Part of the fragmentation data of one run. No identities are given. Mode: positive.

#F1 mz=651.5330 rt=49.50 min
DOMINANT (> 70 %): 651.5341
MAJOR (30–70 %): 91.0539 95.0852 119.0854 131.0854
MINOR (10–30 %): 93.0695 97.1009 105.0697 107.0853 109.1010 117.0697 121.1011 123.1167 129.0698 133.1011 143.0855 145.1012 157.1010 159.1167 201.1639 341.3044
TRACE (≤ 10 %): 111.1167 137.1325 147.1166 161.1324 171.1166 173.1324 267.2682

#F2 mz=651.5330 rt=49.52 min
DOMINANT (> 70 %): 341.3577
MINOR (10–30 %): 201.0986 211.1150 267.2427 367.3187
TRACE (≤ 10 %): 141.0114 142.9773 145.0384 155.0362 157.0654 159.0603 167.0242 169.0275 171.0896 173.0800 181.0385 183.0944 185.0496 195.0885 197.0774 199.0920 209.1417 213.1335 223.1951 225.1067 239.2005 253.3023 293.2581

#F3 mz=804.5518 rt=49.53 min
DOMINANT (> 70 %): 184.0282
MINOR (10–30 %): 744.6448 745.6592 786.7423
TRACE (≤ 10 %): 620.6337 621.6600 785.7743

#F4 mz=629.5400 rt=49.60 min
DOMINANT (> 70 %): 342.3776
MAJOR (30–70 %): 341.4026 343.3802
TRACE (≤ 10 %): 203.1988 265.1992 269.2973 270.2581 345.3413 611.5909 612.6074

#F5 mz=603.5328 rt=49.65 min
DOMINANT (> 70 %): 265.2049
MAJOR (30–70 %): 263.1944 291.2722 319.3041 347.3529 529.5894
MINOR (10–30 %): 135.0540 149.0805 163.0721 175.1402 177.0184 189.0892 239.2947 245.1952 247.2352 249.3052 267.2262 321.2871 341.2899 547.6724 585.5677
TRACE (≤ 10 %): 137.0590 147.0105 151.0493 161.0547 165.0714 191.1193 301.3116

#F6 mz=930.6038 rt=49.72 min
DOMINANT (> 70 %): 469.4457 470.4864 484.5494 651.7621 872.7389 898.9127
MAJOR (30–70 %): 287.1065 483.5739 870.4993 912.8876
MINOR (10–30 %): 280.0510 304.0146 568.9894 603.8642 627.9207 718.0681 735.7452 761.3932 769.0356 790.6841 819.1579 826.7514 828.8126 831.2777 840.6338 895.8884 906.1643 913.8711

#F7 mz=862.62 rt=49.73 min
DOMINANT (> 70 %): 184.0730
MAJOR (30–70 %): 677.5480
MINOR (10–30 %): 236.0296 526.3297 649.5162
TRACE (≤ 10 %): 95.0854 105.0689 120.9658 138.0526 243.9058 252.2964 262.0504 275.9056 293.2874 294.1243 330.0113 355.3897 442.8416 627.5471 679.5295 690.4619

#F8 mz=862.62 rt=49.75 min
DOMINANT (> 70 %): 677.6736
MAJOR (30–70 %): 520.6030 844.7844
MINOR (10–30 %): 682.7535 700.7515 731.7438
TRACE (≤ 10 %): 236.0068 502.5900 526.5522 538.6060 651.7225 678.3546 730.6849 747.6584 750.8972 764.9227 775.7219 802.7843 803.8177 804.8317 845.7444

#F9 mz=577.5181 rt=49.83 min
DOMINANT (> 70 %): 95.0853
MAJOR (30–70 %): 97.1009 109.1010 121.1011
MINOR (10–30 %): 93.0695 107.0854 111.1167 123.1167 135.1168 137.1326 149.1324 577.5183
TRACE (≤ 10 %): 99.0800 111.0803 139.1120 151.1484 153.1271 163.1478 165.1638 239.2366 247.2414 265.2524

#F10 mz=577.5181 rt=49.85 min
DOMINANT (> 70 %): 265.2241
MAJOR (30–70 %): 239.2054
MINOR (10–30 %): 135.0711 247.2037 321.2625 503.5877
TRACE (≤ 10 %): 121.0922 123.0938 125.1332 136.9706 149.0871 151.0791 163.0429 165.1036 177.2065 219.1581 221.2176 237.2661 240.1978 266.2916 303.2690 322.3232 521.4219 559.5447 560.5986 569.0818

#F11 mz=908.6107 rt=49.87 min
DOMINANT (> 70 %): 262.0365 651.6573
MAJOR (30–70 %): 649.7076 850.8412
MINOR (10–30 %): 258.1710 627.6512 807.7927 890.7385 891.7482
TRACE (≤ 10 %): 244.1126 283.2598 306.1748 308.0966 603.6319 644.2158 648.6486 650.7654 725.6802 767.8298 784.4675 787.7019 830.9785 846.9755 848.5067 849.7856 864.8344 873.1788 883.7180

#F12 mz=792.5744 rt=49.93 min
DOMINANT (> 70 %): 184.0560
MAJOR (30–70 %): 607.8007 651.7120 669.6212
MINOR (10–30 %): 605.7551 733.7446 734.8429 760.7616 774.7717
TRACE (≤ 10 %): 185.0117 341.4001 385.4525 401.3840 465.4554 521.5150 522.4848 524.4928 526.3680 603.6656 605.0562 606.8332 609.5417 651.0756 652.6678 694.7200 760.1204 774.1250 775.7682

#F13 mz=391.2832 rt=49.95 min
DOMINANT (> 70 %): 148.9431 279.1290
MINOR (10–30 %): 71.0649 113.0457 166.9230 261.1548

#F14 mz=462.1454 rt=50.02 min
DOMINANT (> 70 %): 342.0179 360.0285
MAJOR (30–70 %): 149.0449 341.0168
MINOR (10–30 %): 359.0280 430.0901 444.3856
TRACE (≤ 10 %): 93.9613 108.1426 123.0581 125.1164 147.0654 150.0434 162.9451 167.0550 222.9305 225.0432 280.1974 338.2541 399.4271 440.3834

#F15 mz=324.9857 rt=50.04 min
DOMINANT (> 70 %): 307.3413
MINOR (10–30 %): 156.0996 211.1168 233.1770 265.0671 279.1002 283.1062 289.2898 308.3461
TRACE (≤ 10 %): 97.1077 108.9097 111.0271 133.1216 139.1548 165.1856 191.1283 193.1381 201.1737 202.1877 207.0972 217.0883 218.1360 226.1835 264.1270 275.1553 290.1021

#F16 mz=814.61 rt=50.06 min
DOMINANT (> 70 %): 629.6438
MAJOR (30–70 %): 756.6616
MINOR (10–30 %): 183.9860 627.6564 628.7081 673.6293 716.5783
TRACE (≤ 10 %): 544.4523 603.6741 672.6993 755.6678 782.6945 796.8347

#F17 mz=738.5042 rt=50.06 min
DOMINANT (> 70 %): 184.0732
MAJOR (30–70 %): 311.2582 597.4872
MINOR (10–30 %): 203.1794 237.2214
TRACE (≤ 10 %): 91.0539 93.0696 95.0853 97.1009 105.0698 107.0855 109.1011 117.0697 119.0855 121.1012 123.1168 124.9997 131.0854 133.1012 135.1168 137.1326 147.1168 149.1325 219.2110 269.2262 330.2795 361.2729 365.2689

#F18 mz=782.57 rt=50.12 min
DOMINANT (> 70 %): 184.0358
MAJOR (30–70 %): 641.6342
MINOR (10–30 %): 185.0178 344.2761 439.4351
TRACE (≤ 10 %): 185.9925 722.6419 723.6448 764.7071

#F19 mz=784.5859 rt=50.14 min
DOMINANT (> 70 %): 183.9833
MAJOR (30–70 %): 643.6036
MINOR (10–30 %): 766.6147
TRACE (≤ 10 %): 184.9500 341.2849 344.1371 345.3188 625.6032 642.6141 723.5002 765.6880

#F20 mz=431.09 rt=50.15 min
DOMINANT (> 70 %): 343.0154 361.0262
MAJOR (30–70 %): 149.0448
MINOR (10–30 %): 151.0416 341.0177 342.0184 359.0286 360.0295 431.0865
TRACE (≤ 10 %): 98.9839 147.0657 150.0439 165.0909 167.0555 169.0520 225.0426 227.0386 311.2954 326.9838 344.9981

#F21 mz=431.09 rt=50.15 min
DOMINANT (> 70 %): 343.1043
MINOR (10–30 %): 341.1094 342.1194 361.0887
TRACE (≤ 10 %): 344.1700 359.0589 360.2461

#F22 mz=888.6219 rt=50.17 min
DOMINANT (> 70 %): 629.6841 758.7363
MAJOR (30–70 %): 831.6981
MINOR (10–30 %): 704.7266 757.7387 830.8237
TRACE (≤ 10 %): 341.3764 343.4017 345.3644 583.6266 605.5091 706.4693 755.0306 756.8035 776.1815 844.9482 853.7756 857.8361 871.7415

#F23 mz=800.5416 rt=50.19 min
DOMINANT (> 70 %): 184.0279 615.6660 628.6492 782.6719
MINOR (10–30 %): 616.5710 627.6736 641.7169 659.7731 741.6404 742.5699 766.4780
TRACE (≤ 10 %): 185.0562 344.2370 439.4351 507.6116 562.5054 605.2216 605.9352 606.6769 625.6402 634.8301 642.5957 646.4975 686.7079 713.4976 739.6705 744.6941 764.7336

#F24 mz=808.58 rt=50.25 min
DOMINANT (> 70 %): 184.0132
MINOR (10–30 %): 623.7785 667.7476 749.7857 790.8169
TRACE (≤ 10 %): 185.0188 186.0641 625.7201 649.6582 651.8199 678.7442 747.7212 748.7627

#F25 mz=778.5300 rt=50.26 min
DOMINANT (> 70 %): 595.4696
MAJOR (30–70 %): 146.9818 719.4616 778.5355
MINOR (10–30 %): 184.0733 573.4877
TRACE (≤ 10 %): 465.2374

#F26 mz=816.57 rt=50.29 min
DOMINANT (> 70 %): 546.4365
MAJOR (30–70 %): 184.0356 520.5010 631.7703 784.7121 798.8112
MINOR (10–30 %): 629.6810 630.7771 718.5821 757.7097
TRACE (≤ 10 %): 185.1480 522.6110 528.5661 550.4957 603.8478 605.6739 628.8224 633.7371 647.7078 675.8408 704.6948 716.7192 756.6759 758.7300 794.3782 799.7473

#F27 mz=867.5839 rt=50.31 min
DOMINANT (> 70 %): 849.6716
MAJOR (30–70 %): 807.7556 835.7835
MINOR (10–30 %): 183.9943 545.4417 597.6365 604.7490 627.6216 652.6949 682.7834 683.5732 684.6119 726.7917 780.5454 808.4858 809.6578 832.9284 833.8826
TRACE (≤ 10 %): 371.3488 409.2032 463.9409 581.4615 660.6352 774.9155 788.6800 796.6344 838.9895 860.2365

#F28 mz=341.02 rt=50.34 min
DOMINANT (> 70 %): 285.2922 325.0112
MAJOR (30–70 %): 95.0445 97.0843 267.2447 323.3550 326.0390
MINOR (10–30 %): 81.0741 85.1155 109.1060 111.1446 123.0800 137.1164 247.2279 281.2462 283.3033
TRACE (≤ 10 %): 125.0390 134.8997 215.1952 224.2187 285.9306 291.3401 295.3100 298.8009 305.2206 327.0834 332.2264 333.1018

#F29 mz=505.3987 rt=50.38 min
DOMINANT (> 70 %): 487.6706
MAJOR (30–70 %): 277.2172
MINOR (10–30 %): 179.1737 237.0836 405.3766 417.3905 447.4390 463.4762 486.8849 488.7890 495.0274
TRACE (≤ 10 %): 113.0409 153.0011 159.0651 173.0839 208.1477 325.7876 334.8185 341.4238 343.3566 364.3817 431.4891 445.5017 446.2744 461.4482 486.0630 491.9483 496.4849

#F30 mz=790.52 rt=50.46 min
DOMINANT (> 70 %): 649.6376
MAJOR (30–70 %): 648.6901
MINOR (10–30 %): 605.7067
TRACE (≤ 10 %): 184.0357 603.7206 604.7265 647.6827 692.6209

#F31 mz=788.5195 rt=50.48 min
DOMINANT (> 70 %): 184.0732 647.5030
MAJOR (30–70 %): 603.5345
MINOR (10–30 %): 95.0853 263.2367
TRACE (≤ 10 %): 91.0539 93.0695 105.0697 107.0854 109.1010 117.0697 119.0854 121.1011 123.1167 131.0855 133.1012 135.1168 145.1012 147.1168 149.1324 159.1168 161.1324 175.1479 201.1636 337.2738 341.3047 354.2778 385.2739

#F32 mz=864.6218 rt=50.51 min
DOMINANT (> 70 %): 679.7181
MAJOR (30–70 %): 806.7873
MINOR (10–30 %): 184.0408 568.4727 832.8478
TRACE (≤ 10 %): 238.0016 479.3335 524.6208 540.7374 580.2004 627.7087 653.7601 665.6978 678.8317 681.6227 752.8397 763.6797 805.0467 805.8312 846.7378 847.9236

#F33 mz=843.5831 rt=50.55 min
DOMINANT (> 70 %): 184.0729
MINOR (10–30 %): 192.9870 660.4088
TRACE (≤ 10 %): 185.0757 215.1782 221.1679 279.2728 306.0960 320.3756 325.7319 389.8851 413.9258 463.8734 571.8522 592.1840 651.1530 711.3373 717.7164

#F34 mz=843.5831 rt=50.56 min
DOMINANT (> 70 %): 673.7434
MAJOR (30–70 %): 784.6333 825.7405
MINOR (10–30 %): 184.0439 483.4389 547.4615 583.6395 587.4724 627.5637 658.5916 659.6339 660.5920 661.5490 783.4355 785.5301
TRACE (≤ 10 %): 503.4400 546.4446 561.4431 603.5118 629.6038 632.7979 651.7183 656.7439 702.6362 779.6688 800.0871 811.9164 822.9377

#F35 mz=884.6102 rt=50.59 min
DOMINANT (> 70 %): 262.0268 802.7075
MAJOR (30–70 %): 627.7333 866.7068
MINOR (10–30 %): 258.1707 600.4352 628.6915 678.0049 699.7448 756.9259 781.5738 783.7040 824.0400 825.7769
TRACE (≤ 10 %): 257.1902 406.3029 604.1826 635.3451 639.6733 729.3123 741.6313 759.6257 780.4285 797.7297 824.8545 837.7738 867.7362 876.4009

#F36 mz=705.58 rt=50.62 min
DOMINANT (> 70 %): 184.0732
MINOR (10–30 %): 185.0768 186.0775
TRACE (≤ 10 %): 124.9997

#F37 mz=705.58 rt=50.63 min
DOMINANT (> 70 %): 184.0426
MINOR (10–30 %): 185.0255 686.7260
TRACE (≤ 10 %): 186.0180 687.7328

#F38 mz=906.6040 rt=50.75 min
DOMINANT (> 70 %): 651.6768 846.7052 848.7592 874.9140 888.8047
MAJOR (30–70 %): 388.0902 502.4644 525.5326 605.6870 606.6006 627.6415 629.7448 705.7231 889.7913
MINOR (10–30 %): 267.1613 486.5836 503.3251 524.3973 601.7989 625.5518 626.3290 689.5455 780.7077 790.0064 808.5093 809.8679 831.1329 845.5453

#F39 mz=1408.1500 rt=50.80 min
DOMINANT (> 70 %): 703.8239 704.7539 887.8467
MAJOR (30–70 %): 886.9274
MINOR (10–30 %): 705.7366 888.8086
TRACE (≤ 10 %): 685.8125 686.8046 717.7842 718.7937 886.2969

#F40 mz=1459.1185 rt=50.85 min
DOMINANT (> 70 %): 756.7421 757.7220 939.8259 940.7788
MAJOR (30–70 %): 703.6994 704.7318
TRACE (≤ 10 %): 685.7480 717.7798 718.7812 770.8450 771.7487 1401.3832

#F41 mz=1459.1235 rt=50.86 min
DOMINANT (> 70 %): 756.7123 939.7444
MAJOR (30–70 %): 703.7139
TRACE (≤ 10 %): 685.8096 717.7631 770.7357

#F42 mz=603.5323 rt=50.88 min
DOMINANT (> 70 %): 263.2465 319.3324
MAJOR (30–70 %): 267.2999 341.3792 529.6062
MINOR (10–30 %): 133.1057 149.0734 163.1084 177.0909 245.2101 249.2933 547.5544
TRACE (≤ 10 %): 135.1436 137.1438 145.0757 147.0595 161.1105 171.1450 173.1921 175.1188 189.1750 213.1068 217.2212 235.1636 247.2956 321.3800 337.3875 585.6148

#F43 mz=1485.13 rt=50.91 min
DOMINANT (> 70 %): 782.6917 965.6914
MAJOR (30–70 %): 703.6745
TRACE (≤ 10 %): 717.6860 781.8624 796.7191

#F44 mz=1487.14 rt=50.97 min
DOMINANT (> 70 %): 783.7477 966.8461 967.8003
MAJOR (30–70 %): 703.7422 704.7532 782.7473 784.7348 965.8333
MINOR (10–30 %): 705.7383
TRACE (≤ 10 %): 718.7513 796.7341 797.7581 798.7465 886.8499 887.8246 1428.3815

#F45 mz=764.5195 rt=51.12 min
DOMINANT (> 70 %): 184.0733 337.2740 623.5040
MINOR (10–30 %): 91.0539 95.0853 105.0698 109.1011 119.0855 121.1012 133.1013 203.1795 263.2372 330.2793
TRACE (≤ 10 %): 93.0696 107.0854 117.0698 123.1168 131.0856 135.1169 147.1169 149.1324 161.1325 163.1482 175.1482 269.2264 306.2791 391.2845 624.5067

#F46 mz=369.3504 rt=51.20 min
DOMINANT (> 70 %): 369.3516
MINOR (10–30 %): 135.1168 147.1168 161.1324
TRACE (≤ 10 %): 95.0853 97.1010 109.1010 121.1011 123.1167 133.1011 149.1325 163.1480 175.1480 189.1638 201.1635 203.1793 205.1950 215.1793 217.1950 219.2107 229.1949 233.2264 243.2106 247.2419 257.2263 259.2419 273.2575 287.2732

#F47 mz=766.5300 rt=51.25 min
DOMINANT (> 70 %): 625.6122
MAJOR (30–70 %): 624.6600
MINOR (10–30 %): 184.0000 623.6663
TRACE (≤ 10 %): 496.3989 707.5540

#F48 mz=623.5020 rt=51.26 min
DOMINANT (> 70 %): 95.0853 337.2739
MAJOR (30–70 %): 91.0539 93.0696 105.0698 107.0854 109.1010 119.0855 121.1012 133.1013 203.1794 623.5046
MINOR (10–30 %): 97.0647 117.0699 123.1168 131.0856 135.1169 137.1325 145.1012 147.1169 149.1325 161.1326 163.1481 175.1482 263.2369 391.2847
TRACE (≤ 10 %): 97.1009 157.1012

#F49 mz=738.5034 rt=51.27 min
DOMINANT (> 70 %): 184.0733 597.4879
MAJOR (30–70 %): 313.2738
TRACE (≤ 10 %): 91.0540 93.0696 95.0853 97.1010 105.0699 107.0855 109.1011 117.0698 119.0856 121.1012 123.1169 124.9997 131.0856 133.1013 145.1013 147.1170 159.1171 173.1325 201.1636 239.2370 282.2796 311.2584 328.2634 359.2585 367.2845

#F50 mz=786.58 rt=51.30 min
DOMINANT (> 70 %): 184.0733
MINOR (10–30 %): 185.0769 186.0776
TRACE (≤ 10 %): 124.9999 164.0084 187.0811 645.4859

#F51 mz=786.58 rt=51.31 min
DOMINANT (> 70 %): 184.0252
MAJOR (30–70 %): 184.9943
MINOR (10–30 %): 185.9920 645.5976 743.5723
TRACE (≤ 10 %): 187.0076 644.7719

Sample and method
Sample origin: Papio anubis
Acquired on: LTQ Orbitrap Velos (Thermo Scientific)
Preparation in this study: Lipid extraction from fetal left ventricle tissue; nanoACQUITY UPLC HSS T3 reverse-phase column, positive ESI, LTQ Orbitrap Velos, m/z 200-2000.
Material: fetal cardiac tissue
Study: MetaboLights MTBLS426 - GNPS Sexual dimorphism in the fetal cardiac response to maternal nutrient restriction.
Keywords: Papio anubis
Accession: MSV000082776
